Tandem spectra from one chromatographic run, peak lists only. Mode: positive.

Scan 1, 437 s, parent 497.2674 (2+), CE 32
<peak_mz>245.0774 86.0965 217.0821 129.1025 136.0757 110.0716 84.0446 636.3717 479.3125 84.0808 523.2866 424.2195 261.1545 72.0810 358.1600 181.0611 749.4610 102.0553 147.1136 120.0814 88.0393 130.0866 74.0602 226.1188 199.0700 185.1633 199.1796 227.1783 201.1243 213.1610 244.1306 637.3710 235.1457 524.2912 209.0951 101.0716</peak_mz>
<h>100 98 83 63 59 59 47 36 36 36 32 32 31 31 28 28 23 22 21 21 17 17 16 16 15 14 13 13 12 11 10 9 8 8 8 7</h>

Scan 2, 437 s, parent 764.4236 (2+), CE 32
<peak_mz>185.1649 616.3414 129.1025 517.2753 147.0766 110.0716 213.1595 243.1436 715.4076 257.1213 403.2307 226.1194 130.0502 258.1081 275.1350 231.0984 341.2195 912.5079 241.0811 813.4388 212.1024 957.5284 755.9123 213.0878 360.1385 259.0924 700.3506 209.0927 1187.6251 242.1518 828.4882 371.2029 500.2490 203.1030 195.0773 342.2104</peak_mz>
<h>100 92 92 79 70 63 58 56 48 47 47 43 41 39 39 38 37 35 32 30 29 29 29 28 28 27 25 25 24 24 23 21 21 20 20 20</h>

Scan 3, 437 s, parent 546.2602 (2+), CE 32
<peak_mz>120.0813 399.1997 615.2505 825.3864 267.1345 110.0715 86.0966 249.1231 797.3951 826.3771 399.7013 501.2098 537.2537 356.6533 413.1970 390.6876 598.2222 616.2628 587.2549 87.0555 84.0447 404.6803 115.0865 121.0845 102.0549 348.1431 486.7315 183.1498 472.7363 112.0874 255.1098 88.0394 129.1029 386.1806 798.3922 568.3231</peak_mz>
<h>100 36 34 32 26 18 14 12 11 11 10 9 9 8 8 7 7 7 6 6 6 6 5 5 5 5 5 5 4 4 4 4 4 4 4 4</h>

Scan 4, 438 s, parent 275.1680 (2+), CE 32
<peak_mz>252.1657 275.1700 260.9026 220.1568 229.1629 110.0728 302.8033 315.7127 54.4588 51.3976 69.7783 67.1072</peak_mz>
<h>100 54 43 41 25 20 16 14 13 13 13 13</h>

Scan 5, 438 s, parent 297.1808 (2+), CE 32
<peak_mz>299.0618 283.0303 281.0514 300.0638 265.0211 267.0012 73.0469 285.0451 297.1844 282.0507</peak_mz>
<h>100 19 19 8 7 3 3 3 3 2</h>

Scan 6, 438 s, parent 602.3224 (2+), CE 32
<peak_mz>110.0715 86.0967 223.1093 129.1027 136.0754 84.0444 84.0808 120.0805 101.0708 643.3244 908.4815 251.1033 643.0004 215.1405 201.1242 683.3599 460.2817 185.1649 187.1474 102.0548 93.0454 223.1529 130.0500 693.3764 197.1310 208.1057 694.0266 598.0643 224.1101 908.9481 231.0965 178.0874 127.0882 140.0720 198.0862 111.0764</peak_mz>
<h>100 66 42 37 30 24 24 24 14 13 13 12 10 9 9 9 8 8 8 8 7 7 6 6 6 6 6 6 6 6 5 5 5 5 5 5</h>

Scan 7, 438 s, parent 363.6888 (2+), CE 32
<peak_mz>136.0760 195.0874 110.0715 167.0928 315.1957 376.1620 345.6787 318.2060 297.1856 182.0806 178.0600 165.0558 354.6834 122.0712 319.1396 336.6738 331.6799 509.2725 333.2058 346.1790 241.1439 234.1484 150.0674 527.2862 341.1209 317.1664 294.1682 201.1263 337.1750 355.1860 279.1726 185.0963 159.1160 147.0436 143.0859 246.6299</peak_mz>
<h>100 100 93 57 57 56 56 47 43 42 42 37 31 27 21 21 19 18 18 18 17 17 15 15 15 15 14 13 13 13 13 12 12 12 11 10</h>

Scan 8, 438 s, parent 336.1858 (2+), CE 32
<peak_mz>136.0758 156.0768 110.0714 319.1400 318.1754 309.1690 444.2866 462.2999 313.1830 301.1304 119.0492 318.6744 304.1748 299.2014 288.1460 490.2899 91.0547 317.2135 137.0793 159.1176 472.2804 201.1285 309.6745 320.1418 136.0515 445.2863 313.6856 283.1358 327.1830 426.2764 157.0789 304.6799 145.1019 81.0701 69.0701 169.1036</peak_mz>
<h>100 63 44 26 23 13 13 11 9 9 8 8 7 7 7 7 7 6 6 6 5 5 4 4 4 4 4 4 3 3 3 3 3 3 3 2</h>

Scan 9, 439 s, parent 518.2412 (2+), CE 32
<peak_mz>110.0717 120.0805 157.0607 84.0447 203.0669 86.0965 603.3268 188.0707 833.4128 175.0714 509.2380 732.3682 129.1026 84.0810 205.0961 115.0511 72.0808 74.0601 417.2181 231.0994 500.2390 474.2792 136.0765 514.9270 408.2069 159.0926 112.0872 131.0825 509.7355 604.3318 102.0550 101.0708 465.7136 834.4130 515.1014 515.2706</peak_mz>
<h>100 87 65 63 61 60 59 58 50 49 48 41 41 41 38 36 33 29 27 23 22 21 21 18 17 17 17 17 16 16 15 15 15 15 15 15</h>

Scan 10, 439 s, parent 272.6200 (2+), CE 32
<peak_mz>85.0284 156.0771 213.1120 110.0713 258.9008 111.0803 254.6104 371.1522 263.6138 454.1658 202.9129 353.1427 329.1062 129.0901 55.0545 255.1136 311.0967 218.8697 200.5634 233.5889 240.8908 230.9072 220.8846 242.5933 214.1182 272.6187 264.1172 257.9060 212.0345 202.8732 203.8818 216.8925 302.7741 60.0812 157.0794 166.0300</peak_mz>
<h>100 71 53 39 34 28 26 20 18 18 15 15 12 12 10 10 10 8 7 7 7 7 7 6 6 6 5 5 5 5 4 4 4 4 3 3</h>

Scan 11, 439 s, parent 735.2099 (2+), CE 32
<peak_mz>110.0714 129.1021 156.0765 201.1235 729.8943 136.0751 730.1499 120.0808 229.1177 185.1645 147.0765 302.7934 129.0659 102.0552 725.8806 141.1011 903.4818 726.8529 166.0614 841.4597 230.1133 208.1092 462.2988 119.0808 504.2314 731.3684 251.1524 202.1242 156.1030 130.0499 213.0879 217.0883 249.0979 141.0662 667.2864 802.3417</peak_mz>
<h>100 59 43 32 23 20 16 15 9 8 8 7 7 7 7 7 6 6 6 6 6 6 6 5 5 5 5 5 5 5 5 5 5 5 5 5</h>

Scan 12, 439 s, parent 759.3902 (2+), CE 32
<peak_mz>110.0715 129.1021 136.0759 120.0808 743.9124 800.4293 744.3832 694.3510 800.9271 161.0925 189.0864 116.0704 249.0995 245.0779 266.1255 143.0822 173.1302 694.8544 209.0988 948.7789 171.0777 201.1230 735.3807 979.0203 979.4610 857.4778 948.4312 185.1659 155.0921 227.0663 824.3907 226.1211 905.4260 221.1033 1000.9641 744.9009</peak_mz>
<h>100 44 37 35 22 21 18 17 15 14 14 13 13 12 11 10 10 10 9 9 9 8 8 8 8 8 7 7 7 7 7 7 7 6 6 6</h>

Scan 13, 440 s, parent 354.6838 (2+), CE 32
<peak_mz>84.0445 110.0715 101.0707 251.1497 129.0663 223.1555 156.0766 240.0984 281.6384 196.1447 227.1395 86.0962 365.1927 452.2274 434.2190 112.1124 337.1514 290.1588 178.1340 469.2479 198.0869 138.0663 226.1258 83.0604 136.0751 203.6130 239.6711 100.9865 183.1490</peak_mz>
<h>100 77 44 37 29 28 19 16 15 14 13 12 12 11 11 9 9 9 8 8 7 7 7 6 6 5 5 5 5</h>

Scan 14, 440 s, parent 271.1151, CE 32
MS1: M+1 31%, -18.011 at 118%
<peak_mz>271.1133 256.9048 197.0782 85.0284 200.9167 137.0585 95.0849 84.9594</peak_mz>
<h>100 78 67 66 40 33 29 26</h>

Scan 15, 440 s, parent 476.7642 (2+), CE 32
<peak_mz>86.0965 84.0445 708.3428 110.0715 251.1503 101.0711 223.1557 281.6408 354.6763 132.1024 299.1586 580.2854 290.6459 245.1868 129.0662 452.2265 709.3410 434.2153 469.2490 337.1539 365.1938 178.1339 290.1598 240.0952 597.3080 411.2148 821.4315 451.2417 282.1421 291.1512 308.1680 355.1647 562.2750 197.1297 87.0995 299.6597</peak_mz>
<h>100 37 35 29 28 25 23 20 19 17 15 15 12 12 11 10 9 8 7 7 6 6 6 5 5 5 4 4 4 4 4 4 4 3 3 3</h>

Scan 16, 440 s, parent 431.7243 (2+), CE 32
<peak_mz>120.0814 386.1783 70.0652 596.3185 120.0651 422.7203 267.1346 272.1337 284.6634 568.3212 255.1086 74.0600 249.1211 743.3797 423.2201 242.1210 110.0718 597.3140 102.0551 358.1863 369.1517 298.6628 86.0966 387.1804 121.0849 228.1178 183.1492 88.0398 453.2968 388.2465 462.7825 520.2944 254.1251 425.2155 268.1405 414.2068</peak_mz>
<h>100 55 52 35 32 20 16 15 15 15 14 12 11 9 9 9 8 7 7 7 5 5 5 5 5 5 4 4 4 4 4 4 3 3 3 3</h>

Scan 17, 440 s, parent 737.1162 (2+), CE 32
<peak_mz>110.0714 129.1024 120.0809 136.0755 743.8940 737.1122 904.1226 694.3606 744.3903 800.4377 903.7872 245.0765 800.9324 367.2092 395.2042 195.0854 694.8662 266.1239 860.8199 379.2022 861.0497 249.0968 979.5068 226.1203 904.4558 102.0553 746.0490 856.9745 941.8104 733.3431 185.1644 217.0823 201.1232 746.3845 358.1619 941.4572</peak_mz>
<h>100 35 34 26 18 18 16 16 15 14 14 12 12 12 11 11 9 9 9 9 9 8 7 7 7 7 7 7 7 7 7 7 7 6 6 6</h>

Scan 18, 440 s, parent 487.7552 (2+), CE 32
<peak_mz>110.0715 487.7562 156.0770 442.2705 201.1237 572.9971 86.0965 724.3594 223.1557 251.1508 573.3223 129.1022 70.0652 84.0810 837.4512 84.0444 178.1345 470.2654 239.1491 611.2697 462.2953 573.6458 725.3685 202.1285 566.9894 422.2080 369.2554 444.2891 424.2605 256.1769 111.0746 498.1889 138.0671 88.0396 183.1146 81.0699</peak_mz>
<h>100 56 38 33 29 25 25 23 20 17 16 13 11 10 8 8 7 7 7 6 6 6 6 5 5 5 5 5 5 4 4 4 4 4 4 4</h>

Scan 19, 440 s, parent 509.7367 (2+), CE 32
<peak_mz>509.7379 491.2848 110.0715 494.7323 156.0771 463.2986 495.2358 445.2829 157.0800 500.7285 111.0749 966.4713 501.2302 492.2900 489.2824 176.0663 545.2704 464.2994 465.3262 785.3995 72.0809 127.3160 443.2782 589.2823 967.4833 84.0809 112.0872 446.2802 359.1786 86.0968 289.1511 672.3218 95.0611 158.0813 84.0446 462.2930</peak_mz>
<h>100 54 35 35 22 22 15 11 10 9 9 8 6 5 4 4 3 3 3 3 3 3 2 2 2 2 2 2 2 2 2 2 2 2 2 2</h>

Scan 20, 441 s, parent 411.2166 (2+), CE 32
<peak_mz>86.0965 110.0711 84.0445 101.0712 251.1503 223.1559 281.6426 708.3534 129.0666 469.2498 299.1604 452.2240 580.2827 365.1946 60.0446 240.0992 451.2386 290.6463 282.1399 434.2161 290.1617 402.2057 337.1543 178.1352 198.0861 226.1245 709.3565 354.6704 308.1676 138.0665 171.1103 68.6512 644.4604 186.8160 362.1885 83.0603</peak_mz>
<h>100 84 78 50 36 32 22 21 18 14 12 12 12 12 10 9 9 8 8 7 7 6 6 6 6 5 5 5 5 4 4 4 4 4 4 4</h>

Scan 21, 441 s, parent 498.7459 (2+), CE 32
<peak_mz>498.7460 480.3181 110.0716 86.0963 84.0810 129.1022 442.2042 462.3097 974.5026 72.0807 84.0443 136.0757 385.6655 442.7075 481.3152 143.1183 130.0861 130.0499 825.4733 201.1233 975.5048 861.4130 132.0660 748.3344 147.0770 70.0653 120.0819 491.2239 88.0391 101.0705 147.1157 102.0555 463.2983 489.2524 594.3276 479.7317</peak_mz>
<h>100 40 20 16 12 12 10 10 10 8 7 7 5 4 4 4 4 4 4 3 3 3 3 3 3 3 3 3 3 2 2 2 2 2 2 2</h>

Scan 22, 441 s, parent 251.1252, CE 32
<peak_mz>206.9799 193.0833 236.9923 218.9803 188.9697 204.9661 220.9957 222.9756 98.9840</peak_mz>
<h>100 88 85 61 49 15 15 13 11</h>

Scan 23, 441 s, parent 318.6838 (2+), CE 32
<peak_mz>156.0772 110.0711 218.8693 220.8840 202.8747 301.1294 322.9507 302.7768 136.0755 592.2642 296.9758 350.2023 157.0803 531.1817 111.0746</peak_mz>
<h>100 52 34 32 26 23 21 12 11 11 10 10 9 8 8</h>

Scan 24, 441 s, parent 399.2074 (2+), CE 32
<peak_mz>110.0715 201.1225 302.7959 84.0803 141.4353 73.3331 128.4452 59.7176 90.8076 73.5507 63.0434</peak_mz>
<h>100 72 55 46 44 42 39 39 38 38 34</h>

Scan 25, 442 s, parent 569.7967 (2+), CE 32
<peak_mz>136.0757 84.0445 86.0965 110.0716 101.0712 147.0767 102.0550 792.4365 560.2901 235.1451 480.2909 724.0305 129.1018 367.2101 320.1232 148.0609 259.0919 130.0499 129.0673 185.1653 84.0806 723.6948 241.0825 231.0981 175.0713 258.1081 863.4749 560.7903 452.2925 338.1348 223.1069 437.2037 760.7058 120.0809 203.1018 200.1030</peak_mz>
<h>100 71 64 56 39 35 32 26 24 22 21 21 20 19 19 19 18 18 17 15 15 15 15 14 14 13 13 13 12 12 12 11 11 11 11 11</h>

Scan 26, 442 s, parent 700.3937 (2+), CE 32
<peak_mz>185.1652 129.1025 101.0710 488.2880 389.2145 213.1593 147.0766 275.1707 226.1187 1059.5647 243.1436 700.3860 585.3116 341.2193 912.5089 587.3547 231.0969 130.0495 594.3114 829.4676 691.3895 360.1390 110.0715 342.2129 209.0923 259.0933 212.1029 691.8846 102.0549 585.8127 372.1873 242.1509 813.4393 325.1878 1187.6396 1060.5876</peak_mz>
<h>100 87 73 63 62 52 52 48 45 44 40 38 34 28 27 26 25 25 24 23 23 23 22 22 22 21 19 19 18 18 18 17 16 16 16 16</h>

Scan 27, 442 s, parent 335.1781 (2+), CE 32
<peak_mz>156.0778 110.0712 261.0612 319.1396 301.1281 136.0758 257.6189 159.0473 173.3377 94.2947</peak_mz>
<h>100 60 54 47 27 18 18 18 15 14</h>

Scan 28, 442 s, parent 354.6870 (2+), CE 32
<peak_mz>156.0774 110.0711 227.1395 86.0960 112.1120 84.0445 209.1277 114.0546 454.2458 288.1959 337.1617 148.1128 129.0663 58.9079 101.0702 251.1515 141.6144</peak_mz>
<h>100 78 64 33 29 24 20 17 16 14 13 13 12 11 11 10 9</h>

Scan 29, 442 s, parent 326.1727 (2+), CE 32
<peak_mz>156.0780 110.0717 302.7919 136.0762 98.9843 81.0702 267.1234 128.6107 422.0060 224.0063 97.2817</peak_mz>
<h>100 64 43 42 37 28 27 24 24 23 22</h>

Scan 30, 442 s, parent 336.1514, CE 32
<peak_mz>110.0722 318.1128 86.0972 218.8710</peak_mz>
<h>100 78 48 44</h>

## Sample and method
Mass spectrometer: Thermo Q Exactive HF-X Orbitrap
Run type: pooled QC
This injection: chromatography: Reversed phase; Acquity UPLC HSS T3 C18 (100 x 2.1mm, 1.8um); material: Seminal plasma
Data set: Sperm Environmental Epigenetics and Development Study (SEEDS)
